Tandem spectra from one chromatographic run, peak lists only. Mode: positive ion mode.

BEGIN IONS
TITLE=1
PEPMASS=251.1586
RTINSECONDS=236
251.163 999
249.148 316
244.122 300
133.066 275
234.963 275
223.925 266
113.065 250
233.079 233
217.141 200
227.053 191
227.957 183
234.928 167
233.164 158
139.101 150
216.921 142
END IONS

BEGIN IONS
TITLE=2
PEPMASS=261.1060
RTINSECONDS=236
261.110 999
81.072 124
131.000 120
226.112 106
235.084 106
207.029 102
215.045 95
235.044 91
243.053 87
252.013 80
233.055 73
227.041 69
245.063 47
END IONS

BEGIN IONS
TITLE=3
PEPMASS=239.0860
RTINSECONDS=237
163.077 999
203.105 316
105.032 275
109.067 275
200.113 275
147.090 250
231.101 250
131.093 241
164.141 200
91.053 183
106.033 175
195.102 166
223.121 158
187.160 133
201.078 133
235.093 108
END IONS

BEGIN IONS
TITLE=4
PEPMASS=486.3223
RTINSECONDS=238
486.328 999
103.076 560
455.166 227
191.117 211
179.102 185
413.189 180
389.847 174
394.062 169
427.248 169
283.150 164
327.217 164
425.159 164
467.261 164
385.244 159
469.205 159
148.109 153
165.053 153
147.098 143
339.092 143
386.900 137
390.083 137
265.132 132
316.921 132
417.260 132
149.036 127
457.992 127
183.098 122
329.075 122
END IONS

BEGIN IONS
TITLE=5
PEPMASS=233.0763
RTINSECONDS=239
233.076 999
173.082 549
99.066 341
204.945 333
220.893 300
169.071 266
95.087 250
224.074 250
150.045 233
227.966 225
174.085 166
217.110 166
END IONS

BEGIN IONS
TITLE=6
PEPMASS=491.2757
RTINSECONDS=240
489.226 999
488.217 974
473.294 849
314.123 824
147.078 799
192.110 774
348.980 774
168.073 749
213.110 749
473.181 749
185.108 724
301.189 724
226.112 699
389.208 699
405.152 699
229.092 674
231.131 674
309.138 674
338.894 674
387.209 674
252.137 649
293.138 649
339.172 649
257.049 624
283.163 624
377.080 624
383.008 624
200.186 599
END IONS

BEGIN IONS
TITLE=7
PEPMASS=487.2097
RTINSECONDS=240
487.216 999
147.097 136
485.191 112
410.868 80
169.074 78
277.010 78
484.218 76
103.074 74
133.089 74
181.088 72
304.943 72
485.256 72
194.094 69
107.084 67
385.276 67
137.068 65
219.150 65
385.248 65
429.242 65
314.942 63
309.138 60
279.106 58
449.284 58
175.137 56
399.161 56
485.494 56
320.233 54
333.126 54
END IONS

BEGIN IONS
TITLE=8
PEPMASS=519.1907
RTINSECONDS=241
519.194 999
507.500 128
388.102 95
436.031 87
307.183 72
454.953 72
309.130 66
99.046 62
498.680 60
517.238 60
125.058 58
417.677 58
445.400 58
515.550 58
279.135 54
332.083 54
498.490 54
155.089 52
176.069 52
517.299 52
238.184 50
321.932 49
328.020 49
517.347 49
129.072 47
435.133 47
329.168 45
381.687 45
END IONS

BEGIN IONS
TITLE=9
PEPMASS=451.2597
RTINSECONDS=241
335.182 999
449.251 803
351.215 355
413.249 346
293.162 336
391.066 327
240.050 308
251.132 308
261.107 299
297.213 299
144.101 289
247.021 289
137.056 280
236.034 280
336.189 280
123.117 271
319.065 271
250.152 261
275.154 261
245.137 252
297.027 252
338.131 252
393.772 252
249.157 243
355.196 243
209.079 233
265.148 233
335.864 233
END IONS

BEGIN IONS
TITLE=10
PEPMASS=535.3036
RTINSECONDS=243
535.311 999
261.115 127
238.089 81
509.667 81
169.063 73
229.152 71
294.087 71
533.263 71
499.183 69
335.142 67
313.145 65
389.194 65
103.099 61
210.071 61
275.161 61
474.716 61
516.274 61
533.305 61
185.081 59
234.105 59
286.069 59
347.114 57
425.159 57
133.084 55
137.058 55
223.109 55
196.102 53
261.165 53
END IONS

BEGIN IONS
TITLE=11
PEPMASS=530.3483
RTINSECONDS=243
530.353 999
293.137 314
366.867 293
527.187 259
376.183 245
254.199 230
205.088 224
225.113 224
428.859 210
100.116 203
147.099 203
379.167 203
415.101 203
447.234 203
124.120 189
171.118 189
370.109 189
430.266 189
443.482 189
103.073 182
446.203 182
507.803 182
161.061 161
258.049 161
295.201 161
351.126 161
371.163 161
431.213 161
END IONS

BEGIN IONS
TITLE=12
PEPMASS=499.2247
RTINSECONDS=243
261.111 999
497.219 177
243.879 170
262.119 162
443.145 162
175.109 154
250.006 150
425.134 150
253.206 143
459.651 135
334.046 127
483.145 127
109.052 123
437.713 123
253.104 120
484.183 116
225.086 112
361.137 112
249.104 108
262.067 104
361.175 100
375.210 100
398.056 100
441.312 100
469.252 100
227.134 96
297.117 96
465.076 96
END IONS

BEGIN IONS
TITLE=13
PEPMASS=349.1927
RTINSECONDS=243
347.081 999
330.033 909
93.065 878
145.097 878
302.077 878
113.054 848
197.012 848
151.103 817
151.149 787
251.132 727
163.005 696
346.936 696
233.189 636
337.052 606
347.191 606
163.094 545
246.142 515
332.203 515
247.209 454
347.248 454
295.191 424
301.092 424
280.108 394
331.249 333
235.163 303
252.288 303
141.171 182
336.800 182
END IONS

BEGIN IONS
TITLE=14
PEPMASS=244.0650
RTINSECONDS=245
244.069 999
159.055 161
107.075 143
222.037 135
182.078 120
145.021 116
223.092 116
155.062 113
167.034 101
179.004 101
190.161 101
206.019 101
111.041 98
158.050 98
160.991 98
199.095 94
205.014 94
227.185 94
102.064 90
237.009 86
189.050 83
209.161 83
226.211 71
179.996 68
226.181 60
187.100 53
END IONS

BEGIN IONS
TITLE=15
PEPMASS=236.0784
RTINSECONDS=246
236.082 999
155.070 138
181.065 105
173.080 73
145.018 61
214.085 61
163.026 59
156.073 50
185.019 46
111.080 44
181.041 43
229.076 42
111.045 41
205.040 40
83.051 36
200.088 36
137.036 34
203.024 31
146.056 29
193.096 29
172.054 28
230.088 28
157.071 28
139.059 26
99.041 25
148.064 25
192.091 25
217.109 25
END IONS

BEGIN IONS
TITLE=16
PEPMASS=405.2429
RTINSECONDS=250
387.238 999
245.139 536
369.230 484
217.143 458
125.096 379
227.127 305
189.113 279
200.133 221
388.243 221
107.084 210
246.144 210
190.115 189
221.062 184
367.207 179
97.103 174
402.204 174
143.108 168
259.171 163
261.107 163
309.082 158
225.056 152
203.060 142
247.046 142
317.183 142
403.275 142
94.040 137
109.098 137
283.103 137
END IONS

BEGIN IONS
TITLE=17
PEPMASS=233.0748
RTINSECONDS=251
217.109 999
211.077 484
213.038 424
83.047 394
215.025 378
217.086 363
132.082 333
167.009 303
231.092 303
END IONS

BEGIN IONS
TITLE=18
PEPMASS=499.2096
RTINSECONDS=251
499.215 999
383.180 187
497.200 177
433.935 166
371.164 161
259.087 151
488.232 151
165.071 146
271.093 146
109.098 141
352.172 141
321.154 136
381.089 136
259.046 131
496.284 131
205.014 126
274.148 126
275.052 126
401.051 121
251.079 116
308.991 116
432.977 111
241.086 106
245.063 106
293.200 106
442.833 106
217.138 101
293.173 101
END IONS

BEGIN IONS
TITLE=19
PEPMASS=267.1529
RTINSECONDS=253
249.183 999
158.097 888
185.127 860
151.103 777
151.039 749
169.100 749
197.040 583
209.043 583
END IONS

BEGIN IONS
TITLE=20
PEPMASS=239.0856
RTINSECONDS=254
239.088 999
163.073 366
221.156 308
111.083 283
192.134 250
109.071 241
117.096 216
165.122 216
183.071 216
105.033 191
211.097 150
223.115 108
223.151 108
END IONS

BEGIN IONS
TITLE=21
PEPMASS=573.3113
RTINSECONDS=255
573.318 999
337.106 317
371.236 259
455.204 247
529.292 223
571.320 217
351.137 212
151.071 206
262.115 206
324.216 200
571.259 194
161.091 188
202.960 188
162.106 182
131.091 176
267.215 176
169.100 170
174.963 170
229.089 170
493.769 170
532.146 170
189.126 165
247.115 165
189.096 159
263.219 159
365.217 159
419.246 159
172.119 153
END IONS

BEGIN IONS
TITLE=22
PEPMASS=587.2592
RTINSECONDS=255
585.290 999
399.241 979
191.106 673
247.140 653
327.069 653
325.134 632
427.301 632
482.244 632
531.109 632
245.150 612
328.122 612
555.303 571
566.320 571
129.054 551
253.175 551
346.169 551
417.275 551
580.372 530
355.089 510
393.283 510
223.130 489
233.155 489
272.143 489
289.115 489
517.176 489
572.369 489
362.156 469
584.361 469
END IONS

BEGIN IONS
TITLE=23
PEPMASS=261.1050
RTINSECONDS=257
261.109 999
144.044 331
186.994 266
125.094 230
227.098 208
255.077 201
187.073 165
189.110 165
153.092 151
191.134 151
199.128 115
224.934 50
END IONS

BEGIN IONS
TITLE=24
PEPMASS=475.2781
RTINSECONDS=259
475.277 999
297.244 439
279.234 344
401.197 270
183.119 236
237.094 223
261.107 223
279.191 216
298.265 216
357.069 216
146.063 209
149.126 209
229.074 209
254.114 209
396.207 203
463.433 203
147.105 196
239.163 196
253.181 196
261.216 196
286.170 196
437.163 196
402.990 189
467.683 189
289.129 182
439.218 182
249.088 175
263.154 175
END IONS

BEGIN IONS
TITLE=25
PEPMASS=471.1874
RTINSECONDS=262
227.062 999
209.044 574
469.261 459
301.095 448
303.110 390
181.155 379
145.052 367
213.105 356
221.115 356
233.085 345
283.072 345
342.677 345
245.065 333
252.111 333
415.240 333
452.278 333
116.019 322
275.207 322
319.133 322
99.045 310
308.165 310
319.101 310
324.094 310
415.175 310
187.113 298
329.180 298
339.169 298
372.165 298
END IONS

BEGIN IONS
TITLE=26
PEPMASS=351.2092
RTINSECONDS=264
351.214 999
349.196 367
113.063 248
109.067 239
135.049 230
221.017 230
257.110 222
304.231 213
97.102 205
207.083 205
313.043 205
161.083 196
317.197 196
315.203 188
333.297 179
246.139 171
178.139 162
236.132 162
293.176 111
290.247 51
END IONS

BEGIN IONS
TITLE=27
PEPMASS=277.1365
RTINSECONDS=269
151.076 999
250.063 999
92.025 938
179.022 938
261.236 938
169.048 908
183.894 848
256.032 757
258.917 726
219.056 666
259.186 575
259.161 545
END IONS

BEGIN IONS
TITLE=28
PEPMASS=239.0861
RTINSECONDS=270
239.089 999
107.048 214
105.037 178
200.195 161
176.082 149
219.094 137
223.163 137
227.116 137
209.045 131
229.104 131
179.110 125
163.071 113
158.012 107
181.158 95
188.978 83
131.977 77
222.179 65
139.906 36
END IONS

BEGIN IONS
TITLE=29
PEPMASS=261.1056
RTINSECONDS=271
113.060 999
218.122 169
113.134 155
114.064 155
259.138 145
101.060 136
245.224 131
169.076 122
115.060 117
231.052 113
173.985 108
84.958 103
93.073 103
225.148 103
209.010 89
157.087 61
180.161 28
225.980 28
END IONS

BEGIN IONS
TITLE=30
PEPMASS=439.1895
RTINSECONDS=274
439.195 999
345.103 222
257.073 194
193.079 133
113.060 130
309.131 126
275.076 123
143.003 116
184.096 116
437.063 109
213.043 106
253.143 106
346.106 106
276.086 102
403.274 99
437.092 99
179.107 92
261.094 92
173.064 89
191.098 85
273.041 85
389.084 85
310.136 82
195.030 78
266.057 78
323.181 78
332.109 78
420.242 75
END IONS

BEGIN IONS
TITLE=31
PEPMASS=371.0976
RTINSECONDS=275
371.100 999
231.056 201
113.059 184
234.181 117
223.002 114
326.101 107
213.040 97
93.069 94
154.017 94
329.179 94
351.301 94
249.069 87
179.013 84
195.105 84
344.127 84
109.050 80
235.038 80
293.087 77
275.083 74
141.050 70
161.008 70
167.104 70
187.028 70
231.174 70
278.178 70
325.095 70
343.119 70
301.095 67
END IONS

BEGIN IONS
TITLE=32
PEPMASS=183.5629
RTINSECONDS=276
172.056 999
179.022 753
163.030 690
143.003 602
181.038 547
137.014 341
161.012 317
124.994 278
181.062 278
100.998 262
159.966 262
133.975 254
165.007 246
111.142 238
113.964 230
126.996 230
173.059 230
155.035 222
97.071 214
109.098 206
143.998 182
167.104 182
182.030 182
139.115 166
146.999 166
165.145 159
161.149 151
END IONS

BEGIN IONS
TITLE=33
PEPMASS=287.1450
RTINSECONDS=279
240.234 999
113.059 881
285.291 839
241.235 395
167.075 235
115.077 166
149.092 150
113.092 139
204.108 139
209.048 139
245.078 118
87.045 107
229.116 91
263.080 91
150.061 80
242.227 80
196.202 69
244.850 69
END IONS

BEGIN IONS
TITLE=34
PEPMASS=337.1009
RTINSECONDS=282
337.106 999
186.080 287
248.099 245
286.146 197
207.138 191
328.158 191
278.896 185
335.182 168
110.017 161
245.031 144
319.179 144
111.087 138
177.074 138
319.297 138
107.090 132
230.218 132
177.127 126
193.074 126
303.193 126
314.921 126
259.093 120
302.212 120
335.212 120
224.092 114
243.087 114
197.077 108
226.055 108
309.201 96
END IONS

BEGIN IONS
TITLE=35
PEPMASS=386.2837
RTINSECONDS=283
253.121 999
384.239 948
365.883 794
292.917 769
354.672 769
369.990 769
93.071 717
240.983 717
209.051 692
333.090 692
139.047 666
189.894 641
191.035 641
300.059 641
236.080 615
321.196 615
274.900 589
328.923 589
331.021 589
233.110 538
369.247 538
316.843 512
369.879 512
353.249 487
362.979 487
308.287 461
310.919 461
111.077 435
END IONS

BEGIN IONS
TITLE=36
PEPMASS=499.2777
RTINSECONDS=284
499.281 999
116.016 304
303.233 304
481.274 293
484.379 266
189.130 255
353.203 233
286.129 217
463.904 217
187.148 206
497.216 201
483.263 190
348.198 185
482.282 185
113.060 179
408.413 174
144.012 163
219.070 157
263.031 157
497.279 157
239.067 152
211.062 147
265.129 147
275.302 147
382.812 147
262.137 141
174.100 136
201.159 136
END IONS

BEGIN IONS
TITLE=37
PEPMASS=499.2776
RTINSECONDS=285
499.281 999
171.119 371
396.261 366
303.229 279
245.155 224
354.664 207
207.137 202
147.115 191
497.272 191
161.130 186
231.140 186
435.258 186
464.256 186
144.011 180
130.051 175
280.168 175
406.247 175
496.266 175
149.026 169
169.125 169
185.952 169
257.221 169
279.232 169
233.151 164
243.158 164
249.956 164
394.136 164
119.080 158
END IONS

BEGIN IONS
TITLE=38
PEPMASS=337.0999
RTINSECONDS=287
304.158 999
229.128 920
150.975 868
319.222 815
204.874 788
134.086 710
159.085 710
297.258 710
227.062 683
282.239 657
335.157 657
320.287 631
231.050 604
293.210 578
189.137 552
258.866 552
321.004 552
277.750 500
297.090 500
335.194 500
335.223 368
END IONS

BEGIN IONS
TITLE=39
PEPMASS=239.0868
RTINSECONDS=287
239.089 999
123.082 213
155.042 187
163.071 168
209.051 155
221.115 155
216.057 148
121.097 142
165.053 135
171.073 129
203.144 116
END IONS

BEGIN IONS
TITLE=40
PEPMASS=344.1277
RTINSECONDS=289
344.131 999
251.079 416
155.069 293
322.118 208
240.228 114
280.100 87
181.062 81
273.069 75
207.054 74
156.074 68
245.084 56
317.087 56
172.057 52
99.042 50
105.039 50
193.021 50
274.072 50
211.060 47
211.100 46
236.083 46
255.048 46
300.102 46
109.102 45
265.151 45
323.373 45
145.015 43
165.076 43
273.039 43
END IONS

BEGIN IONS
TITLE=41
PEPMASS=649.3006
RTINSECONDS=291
217.107 999
155.069 648
389.185 578
173.083 456
337.102 456
535.210 351
345.229 324
416.226 315
620.141 307
505.091 289
621.208 289
639.562 289
99.074 280
326.803 280
384.201 280
181.040 272
396.818 272
404.167 272
473.190 272
162.023 263
269.002 263
318.920 263
593.049 263
336.208 254
403.234 254
509.208 254
534.846 245
561.302 245
END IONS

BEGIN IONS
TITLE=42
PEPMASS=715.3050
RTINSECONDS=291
379.144 999
335.216 950
639.124 902
605.078 853
408.987 804
561.241 780
295.177 755
479.793 731
494.225 707
494.992 707
178.062 682
712.407 682
442.250 658
475.250 658
143.108 634
193.088 634
596.803 634
694.345 634
169.063 609
180.108 609
467.291 609
528.940 609
416.344 585
489.782 585
618.213 585
682.198 585
711.377 585
219.112 560
END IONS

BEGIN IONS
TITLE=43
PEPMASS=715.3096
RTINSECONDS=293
321.214 999
168.107 950
471.744 950
511.129 877
713.383 853
513.270 829
245.140 804
687.007 804
284.132 780
387.985 780
302.109 756
567.704 756
159.116 731
179.070 731
431.941 707
689.316 682
374.859 658
405.188 658
500.336 658
712.354 658
328.197 634
364.012 634
462.092 634
402.159 609
419.279 609
443.218 609
457.195 609
519.792 609
END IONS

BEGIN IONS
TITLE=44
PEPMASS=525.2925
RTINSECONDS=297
525.299 999
93.069 302
121.099 267
508.272 228
523.256 223
329.252 218
162.021 213
187.149 193
133.093 188
308.063 188
301.168 183
217.112 178
339.231 178
143.110 168
216.100 168
304.203 168
167.191 163
319.240 163
423.280 163
175.119 158
381.361 158
511.750 158
339.176 153
439.147 153
465.300 153
505.328 153
362.198 148
426.836 148
END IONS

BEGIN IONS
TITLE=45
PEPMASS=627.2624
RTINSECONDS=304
627.270 999
457.176 620
227.128 350
401.150 343
625.319 343
245.074 335
385.194 292
625.390 292
250.070 277
454.176 270
212.094 255
553.123 248
180.141 241
277.074 241
457.779 241
228.069 226
245.122 226
459.182 226
421.161 219
152.010 211
213.110 211
264.860 211
287.077 211
263.164 204
448.284 204
582.774 204
624.340 204
183.098 197
END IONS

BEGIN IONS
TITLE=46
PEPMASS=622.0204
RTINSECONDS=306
622.026 999
619.374 802
381.182 683
191.070 618
498.547 565
232.939 552
289.945 539
495.085 513
155.060 500
437.225 500
584.319 486
203.116 447
309.130 447
338.044 447
602.064 447
332.919 421
540.008 421
187.089 408
209.072 408
613.276 408
221.153 381
330.018 381
521.228 381
218.914 355
267.938 355
340.244 355
589.291 355
239.086 342
END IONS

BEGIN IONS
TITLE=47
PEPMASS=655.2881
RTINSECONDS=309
655.292 999
211.129 181
119.082 171
652.367 166
213.148 161
427.186 161
251.122 156
252.162 156
353.698 156
448.052 156
487.426 156
560.986 156
633.011 156
408.120 151
639.285 151
651.406 151
333.100 146
363.180 146
460.800 146
619.833 146
653.176 146
109.065 141
624.866 141
133.968 135
313.163 135
653.385 135
297.100 130
468.333 130
END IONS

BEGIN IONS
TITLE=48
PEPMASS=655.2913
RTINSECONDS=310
655.293 999
653.351 236
356.163 193
514.313 179
263.138 174
485.121 164
149.058 159
307.166 159
632.260 154
354.702 150
265.090 140
389.202 140
473.333 140
614.574 140
636.318 140
267.114 135
290.139 135
325.174 135
431.047 135
489.090 135
451.228 130
653.039 130
653.420 130
157.077 125
165.091 125
562.067 125
604.715 125
621.322 125
END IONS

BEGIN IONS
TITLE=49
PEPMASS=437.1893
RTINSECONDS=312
437.195 999
435.270 142
372.653 84
427.225 78
286.824 65
165.125 62
177.167 62
301.088 62
160.922 52
223.068 49
245.062 49
345.051 49
189.110 47
190.119 45
387.130 45
299.894 43
303.123 43
426.713 43
267.019 41
425.989 39
435.420 37
192.143 35
222.928 35
223.103 32
398.879 32
434.245 32
425.122 30
423.178 28
END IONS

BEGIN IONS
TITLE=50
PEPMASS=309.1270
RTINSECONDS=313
309.131 999
289.119 91
307.183 81
260.904 79
263.090 67
115.079 65
179.084 65
292.191 65
253.140 60
293.217 60
269.175 57
163.109 55
252.200 55
181.123 48
274.223 48
217.077 46
250.123 43
237.208 36
209.152 31
END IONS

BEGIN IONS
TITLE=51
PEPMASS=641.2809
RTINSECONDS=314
641.283 999
453.183 693
471.191 418
455.192 296
639.371 240
227.057 235
454.175 235
227.128 219
245.068 214
210.057 184
431.206 184
217.085 173
405.261 173
454.499 173
173.075 168
165.061 163
227.097 163
398.080 163
462.495 163
471.074 163
241.039 158
297.021 158
330.898 158
398.164 158
623.304 158
189.115 153
337.348 153
339.139 153
END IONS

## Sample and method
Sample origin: Homo sapiens
Acquired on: maXis
Study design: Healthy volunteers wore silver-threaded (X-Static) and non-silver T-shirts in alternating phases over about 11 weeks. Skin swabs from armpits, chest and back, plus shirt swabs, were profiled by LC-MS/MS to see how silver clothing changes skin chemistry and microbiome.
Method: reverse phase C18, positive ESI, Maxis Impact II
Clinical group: healthy
Material: skin swab, armpit
Time: Week 4
Data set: Lululemon clothes study
Tags: clothes, beauty
Repository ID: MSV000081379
